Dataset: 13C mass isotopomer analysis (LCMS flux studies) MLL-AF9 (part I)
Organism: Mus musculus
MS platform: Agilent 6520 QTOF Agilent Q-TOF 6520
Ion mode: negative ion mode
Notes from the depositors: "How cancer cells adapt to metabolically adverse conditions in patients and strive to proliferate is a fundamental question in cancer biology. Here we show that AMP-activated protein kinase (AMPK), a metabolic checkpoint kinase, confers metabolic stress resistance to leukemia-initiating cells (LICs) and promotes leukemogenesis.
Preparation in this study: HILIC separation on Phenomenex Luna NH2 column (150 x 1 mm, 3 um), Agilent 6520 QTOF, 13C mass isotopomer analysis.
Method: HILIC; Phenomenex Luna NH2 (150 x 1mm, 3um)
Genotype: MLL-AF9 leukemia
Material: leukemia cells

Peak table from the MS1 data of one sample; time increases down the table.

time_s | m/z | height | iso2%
110 | 585.341 | 2.0e3 | -
110 | 516.310 | 2.0e3 | -
110 | 571.312 | 1.8e3 | -
110 | 533.125 | 1.6e3 | -
110 | 729.412 | 1.5e3 | -
110 | 406.299 | 1.4e3 | -
111 | 375.276 | 4.0e3 | -
111 | 463.325 | 3.5e3 | -
111 | 515.287 | 3.2e3 | -
111 | 281.247 | 2.3e3 | -
111 | 792.570 | 2.0e3 | -
111 | 361.260 | 1.9e3 | -
111 | 441.290 | 1.9e3 | -
111 | 479.179 | 1.8e3 | -
111 | 480.309 | 1.7e3 | -
111 | 371.278 | 1.7e3 | -
111 | 289.216 | 1.6e3 | -
111 | 345.180 | 1.4e3 | -
112 | 554.341 | 3.0e3 | -
112 | 819.492 | 2.6e3 | -
112 | 558.500 | 2.4e3 | -
112 | 369.245 | 2.4e3 | -
112 | 373.294 | 1.8e3 | -
112 | 412.261 | 1.7e3 | -
112 | 730.567 | 1.5e3 | -
112 | 800.509 | 1.3e3 | -
113 | 411.266 | 5.8e3 | -
113 | 387.275 | 2.8e3 | -
113 | 756.569 | 2.2e3 | -
113 | 609.288 | 2.1e3 | -
113 | 556.320 | 2.0e3 | 85
113 | 450.348 | 1.9e3 | -
113 | 521.108 | 1.8e3 | -
113 | 459.334 | 1.7e3 | -
113 | 572.314 | 1.7e3 | -
113 | 769.559 | 1.7e3 | -
113 | 589.316 | 1.3e3 | -
114 | 601.511 | 5.4e3 | -
114 | 702.552 | 4.9e3 | -
114 | 530.300 | 4.7e3 | 42
114 | 728.558 | 4.6e3 | -
114 | 820.592 | 4.3e3 | -
114 | 392.281 | 3.4e3 | -
114 | 219.176 | 2.4e3 | -
114 | 279.231 | 2.0e3 | -
114 | 774.545 | 1.6e3 | -
114 | 724.987 | 1.4e3 | -
114 | 207.069 | 1.4e3 | -
114 | 520.113 | 1.4e3 | -
115 | 256.235 | 5.8e3 | -
115 | 818.489 | 5.3e3 | -
115 | 776.562 | 4.9e3 | -
115 | 219.174 | 2.5e3 | -
115 | 782.571 | 2.2e3 | -
115 | 480.306 | 1.8e3 | -
115 | 779.582 | 1.7e3 | -
115 | 170.025 | 1.7e3 | -
115 | 730.572 | 1.6e3 | -
115 | 774.553 | 1.5e3 | -
116 | 768.552 | 3.4e3 | -
116 | 674.518 | 3.0e3 | -
116 | 882.642 | 2.0e3 | 38
116 | 429.318 | 1.5e3 | -
116 | 859.630 | 1.3e3 | -
117 | 870.681 | 5.5e3 | -
117 | 804.608 | 4.2e3 | -
117 | 381.255 | 2.2e3 | -
117 | 665.302 | 1.4e3 | -
118 | 435.290 | 4.5e3 | -
118 | 832.611 | 4.4e3 | -
118 | 565.347 | 4.0e3 | -
118 | 778.583 | 3.4e3 | -
118 | 729.564 | 2.7e3 | -
118 | 873.697 | 2.4e3 | -
118 | 874.670 | 1.9e3 | -
118 | 856.646 | 1.6e3 | -
118 | 333.227 | 1.5e3 | -
119 | 426.355 | 6.1e3 | -
119 | 754.559 | 3.9e3 | -
119 | 676.551 | 3.8e3 | -
119 | 704.600 | 3.6e3 | -
119 | 539.320 | 3.4e3 | -
119 | 461.357 | 3.1e3 | -
119 | 756.578 | 3.1e3 | -
119 | 401.323 | 2.6e3 | -
119 | 765.399 | 2.3e3 | -
119 | 729.422 | 2.2e3 | -
119 | 624.560 | 1.7e3 | -
119 | 475.361 | 1.7e3 | -
119 | 770.598 | 1.5e3 | -
119 | 489.347 | 1.4e3 | -
120 | 533.397 | 5.2e3 | -
120 | 690.636 | 4.9e3 | -
120 | 575.450 | 4.4e3 | -
120 | 411.260 | 4.3e3 | -
120 | 694.660 | 4.3e3 | -
120 | 858.618 | 3.2e3 | -
120 | 782.585 | 3.0e3 | -
120 | 793.309 | 2.7e3 | 37
120 | 574.494 | 2.6e3 | -
120 | 509.360 | 2.4e3 | -
120 | 834.610 | 2.3e3 | -
120 | 795.608 | 2.1e3 | -
120 | 810.651 | 2.1e3 | -
120 | 477.363 | 2.1e3 | -
120 | 311.293 | 1.5e3 | -
120 | 121.034 | 1.5e3 | -
120 | 560.498 | 1.3e3 | -
120 | 861.633 | 1.3e3 | -
120 | 864.654 | 1.3e3 | -
120 | 501.407 | 1.3e3 | -
120 | 569.361 | 1.3e3 | -
121 | 667.601 | 6.0e3 | -
121 | 822.589 | 5.9e3 | 57
121 | 819.626 | 4.5e3 | -
121 | 796.579 | 3.6e3 | -
121 | 757.606 | 3.1e3 | -
121 | 794.561 | 2.9e3 | -
121 | 791.586 | 2.7e3 | -
121 | 833.610 | 2.1e3 | -
121 | 577.445 | 2.0e3 | -
121 | 730.581 | 1.8e3 | -
121 | 433.139 | 1.5e3 | -
122 | 687.405 | 5.5e3 | 51
122 | 821.613 | 3.4e3 | -
122 | 756.567 | 3.0e3 | -
122 | 410.275 | 2.5e3 | -
122 | 289.086 | 2.5e3 | -
122 | 648.624 | 1.8e3 | -
122 | 767.398 | 1.4e3 | -
122 | 835.630 | 1.3e3 | -
123 | 673.527 | 4.1e3 | -
123 | 599.366 | 3.6e3 | -
123 | 646.611 | 3.1e3 | -
123 | 392.270 | 2.5e3 | -
123 | 816.610 | 2.3e3 | -
123 | 149.009 | 2.3e3 | -
123 | 862.653 | 2.0e3 | -
123 | 852.662 | 1.8e3 | -
123 | 566.551 | 1.3e3 | -
124 | 379.261 | 5.6e3 | -
124 | 703.567 | 5.0e3 | -
124 | 530.315 | 2.9e3 | -
124 | 860.629 | 2.3e3 | -
124 | 377.294 | 2.3e3 | -
124 | 591.316 | 2.0e3 | -
124 | 798.572 | 1.9e3 | -
124 | 372.302 | 1.7e3 | -
124 | 523.356 | 1.5e3 | -
124 | 758.601 | 1.4e3 | -
124 | 613.494 | 1.3e3 | -
125 | 313.080 | 5.4e3 | 24
125 | 711.521 | 3.9e3 | -
125 | 791.598 | 2.9e3 | -
125 | 617.488 | 2.8e3 | 35
125 | 792.591 | 2.5e3 | -
125 | 436.321 | 1.7e3 | -
125 | 638.524 | 1.4e3 | -
126 | 689.582 | 2.9e3 | -
126 | 665.560 | 2.8e3 | -
126 | 797.565 | 2.1e3 | -
126 | 375.276 | 1.9e3 | -
126 | 695.171 | 1.5e3 | -
126 | 297.050 | 1.3e3 | -
127 | 844.631 | 3.9e3 | -
127 | 381.261 | 3.1e3 | -
127 | 572.504 | 1.7e3 | -
128 | 483.361 | 1.7e3 | -
128 | 828.590 | 1.7e3 | -
128 | 639.513 | 1.6e3 | -
128 | 789.605 | 1.3e3 | -
129 | 709.514 | 4.1e3 | -
129 | 675.535 | 2.4e3 | -
129 | 761.592 | 1.3e3 | -
130 | 432.338 | 1.6e3 | -
130 | 741.336 | 1.5e3 | -
130 | 875.705 | 1.4e3 | -
130 | 597.355 | 1.3e3 | -
131 | 715.435 | 5.9e3 | 47
131 | 689.565 | 3.8e3 | -
131 | 665.548 | 2.7e3 | -
131 | 756.554 | 2.3e3 | -
131 | 739.547 | 2.1e3 | -
131 | 211.132 | 1.9e3 | -
131 | 853.696 | 1.6e3 | -
131 | 406.307 | 1.4e3 | -
132 | 711.613 | 2.7e3 | -
132 | 714.612 | 1.6e3 | -
133 | 616.550 | 2.4e3 | -
134 | 119.035 | 6.0e3 | -
134 | 459.364 | 5.3e3 | -
134 | 709.508 | 4.6e3 | -
134 | 691.565 | 3.7e3 | -
134 | 737.557 | 3.4e3 | -
134 | 712.600 | 3.1e3 | -
134 | 805.986 | 3.0e3 | -
134 | 740.337 | 2.6e3 | -
134 | 717.581 | 1.7e3 | -
134 | 675.546 | 1.6e3 | -
134 | 128.035 | 1.4e3 | -
134 | 590.480 | 1.3e3 | -
135 | 753.558 | 5.6e3 | -
135 | 755.552 | 4.1e3 | -
135 | 640.577 | 3.6e3 | -
135 | 821.638 | 3.5e3 | -
135 | 392.827 | 3.1e3 | -
135 | 749.590 | 3.0e3 | -
135 | 426.788 | 2.9e3 | -
135 | 589.171 | 2.7e3 | -
135 | 713.570 | 2.1e3 | -
135 | 386.831 | 2.1e3 | -
135 | 697.627 | 1.8e3 | -
135 | 747.381 | 1.7e3 | -
135 | 767.563 | 1.5e3 | -
135 | 741.504 | 1.3e3 | -
136 | 695.176 | 5.3e3 | -
136 | 397.091 | 5.1e3 | -
136 | 673.614 | 5.0e3 | -
136 | 614.558 | 4.9e3 | -
136 | 390.831 | 4.0e3 | -
136 | 703.577 | 3.9e3 | -
136 | 388.832 | 3.9e3 | -
136 | 424.791 | 3.4e3 | -
136 | 645.572 | 3.4e3 | -
136 | 617.502 | 3.4e3 | -
136 | 422.794 | 3.3e3 | -
136 | 697.175 | 3.2e3 | -
136 | 827.576 | 3.2e3 | 78
136 | 452.166 | 3.0e3 | -
136 | 469.120 | 2.9e3 | -
136 | 455.061 | 2.9e3 | -
136 | 575.119 | 2.8e3 | -
136 | 615.545 | 2.7e3 | -
136 | 715.591 | 2.6e3 | -
136 | 698.614 | 2.5e3 | -
136 | 589.476 | 2.0e3 | -
136 | 468.159 | 1.9e3 | -
136 | 591.170 | 1.8e3 | -
136 | 428.788 | 1.5e3 | -
137 | 649.464 | 3.0e3 | -
137 | 455.331 | 2.6e3 | -
137 | 249.159 | 2.1e3 | -
137 | 134.894 | 1.9e3 | -
137 | 553.193 | 1.5e3 | -
137 | 174.056 | 1.2e3 | -
137 | 463.144 | 1.2e3 | -
138 | 345.117 | 6.3e3 | -
138 | 713.187 | 4.3e3 | 60
138 | 659.201 | 4.1e3 | -
138 | 523.105 | 3.4e3 | -
138 | 539.141 | 3.1e3 | -
138 | 273.154 | 3.0e3 | -
138 | 580.081 | 2.6e3 | -
138 | 306.153 | 2.5e3 | -
138 | 594.133 | 1.5e3 | -
139 | 327.030 | 4.2e3 | -
139 | 121.037 | 4.2e3 | -
139 | 478.295 | 3.9e3 | -
139 | 603.328 | 3.8e3 | -
139 | 369.241 | 3.6e3 | -
139 | 515.310 | 3.5e3 | -
139 | 211.080 | 3.3e3 | -
139 | 629.369 | 2.1e3 | -
139 | 505.289 | 2.0e3 | -
139 | 93.035 | 1.7e3 | -
140 | 391.286 | 6.1e3 | -
140 | 224.068 | 4.6e3 | -
140 | 608.387 | 4.2e3 | -
140 | 281.247 | 3.8e3 | -
140 | 1079.686 | 3.7e3 | -
140 | 624.385 | 3.3e3 | -
140 | 579.077 | 3.1e3 | -
140 | 1035.682 | 3.0e3 | -
140 | 610.401 | 2.8e3 | -
140 | 630.370 | 2.7e3 | -
140 | 464.316 | 2.6e3 | -
140 | 944.946 | 2.4e3 | -
140 | 844.944 | 2.4e3 | -
140 | 227.200 | 2.3e3 | -
140 | 1063.706 | 2.2e3 | -
140 | 794.947 | 2.2e3 | -
140 | 1097.653 | 1.3e3 | -
141 | 1081.693 | 5.3e3 | 66
141 | 1065.701 | 3.0e3 | -
141 | 744.951 | 2.3e3 | -
141 | 894.947 | 2.2e3 | -
141 | 694.956 | 2.2e3 | -
141 | 296.083 | 1.8e3 | -
141 | 644.957 | 1.6e3 | -
142 | 586.362 | 5.5e3 | -
142 | 134.047 | 5.2e3 | -
142 | 588.261 | 4.3e3 | -
142 | 997.668 | 3.7e3 | -
142 | 590.256 | 3.5e3 | -
142 | 468.332 | 3.4e3 | -
142 | 356.102 | 3.0e3 | -
142 | 241.081 | 2.2e3 | -
142 | 706.465 | 2.2e3 | -
143 | 586.368 | 5.7e3 | -
143 | 616.289 | 3.7e3 | -
143 | 618.292 | 3.3e3 | -
143 | 576.285 | 2.6e3 | -
143 | 326.036 | 1.5e3 | -
143 | 544.964 | 1.4e3 | -
143 | 1068.711 | 1.4e3 | -
143 | 632.262 | 1.3e3 | -
144 | 612.415 | 3.1e3 | -
144 | 280.984 | 1.5e3 | -
144 | 430.970 | 1.4e3 | -
145 | 614.399 | 5.0e3 | -
145 | 782.515 | 3.7e3 | -
145 | 682.427 | 3.6e3 | 46
145 | 279.053 | 3.2e3 | -
145 | 766.537 | 3.1e3 | -
145 | 832.584 | 2.8e3 | -
145 | 780.554 | 2.7e3 | -
145 | 756.505 | 2.7e3 | 62
145 | 640.410 | 1.9e3 | -
145 | 647.463 | 1.7e3 | -
145 | 703.530 | 1.5e3 | -
146 | 374.141 | 2.1e3 | -
146 | 819.616 | 1.7e3 | -
146 | 830.603 | 1.7e3 | -
146 | 153.990 | 1.5e3 | -
146 | 280.983 | 1.4e3 | -
147 | 390.168 | 5.5e3 | -
147 | 256.059 | 2.4e3 | -
147 | 820.594 | 2.3e3 | -
147 | 849.654 | 2.2e3 | -
147 | 539.250 | 1.7e3 | -
147 | 497.252 | 1.6e3 | -
147 | 817.602 | 1.4e3 | -
147 | 696.176 | 1.4e3 | -
147 | 263.047 | 1.3e3 | -
147 | 666.473 | 1.3e3 | -
148 | 642.426 | 4.6e3 | -
148 | 618.390 | 4.1e3 | -
148 | 670.424 | 3.5e3 | 37
148 | 776.559 | 3.2e3 | -
148 | 305.080 | 2.3e3 | -
148 | 644.423 | 2.1e3 | -
148 | 330.977 | 1.8e3 | -
148 | 793.593 | 1.6e3 | -
148 | 699.497 | 1.3e3 | -
149 | 807.587 | 4.4e3 | -
149 | 818.615 | 3.5e3 | -
149 | 619.417 | 2.2e3 | -
149 | 674.514 | 1.4e3 | -
149 | 778.564 | 1.3e3 | -
149 | 696.443 | 1.3e3 | -
150 | 847.644 | 4.7e3 | -
150 | 794.537 | 3.2e3 | -
150 | 675.500 | 2.7e3 | -
150 | 745.545 | 1.7e3 | -
150 | 869.671 | 1.4e3 | -
150 | 293.052 | 1.4e3 | -
150 | 433.140 | 1.3e3 | -
151 | 790.594 | 6.0e3 | 54
151 | 808.561 | 5.2e3 | -
151 | 473.280 | 3.9e3 | -
151 | 832.578 | 1.9e3 | -
151 | 643.428 | 1.8e3 | -
151 | 489.280 | 1.6e3 | -
151 | 862.646 | 1.5e3 | -
151 | 345.094 | 1.4e3 | -
151 | 418.176 | 1.3e3 | -
151 | 821.615 | 1.3e3 | -
152 | 653.301 | 5.4e3 | -
152 | 572.383 | 3.0e3 | 42
152 | 258.920 | 2.6e3 | -
152 | 816.598 | 2.4e3 | -
152 | 349.240 | 2.3e3 | -
152 | 666.590 | 1.6e3 | -
152 | 377.269 | 1.6e3 | -
152 | 648.460 | 1.6e3 | -
152 | 599.380 | 1.2e3 | -
153 | 335.225 | 3.4e3 | -
153 | 351.219 | 2.4e3 | -
153 | 860.601 | 1.6e3 | -
153 | 781.558 | 1.3e3 | -
153 | 821.600 | 1.3e3 | -
154 | 528.273 | 5.7e3 | -
154 | 881.503 | 2.5e3 | -
154 | 624.415 | 2.5e3 | -
154 | 669.609 | 1.9e3 | -
154 | 795.546 | 1.7e3 | -
154 | 883.514 | 1.7e3 | -
154 | 419.319 | 1.6e3 | -
154 | 411.106 | 1.5e3 | -
154 | 981.018 | 1.3e3 | -
155 | 337.205 | 5.2e3 | -
155 | 381.234 | 4.1e3 | -
155 | 256.060 | 2.6e3 | -
155 | 796.536 | 2.5e3 | -
155 | 754.546 | 1.8e3 | -
155 | 858.582 | 1.8e3 | -
155 | 485.281 | 1.6e3 | -
156 | 504.274 | 3.3e3 | -
156 | 784.520 | 3.3e3 | -
156 | 368.975 | 2.1e3 | -
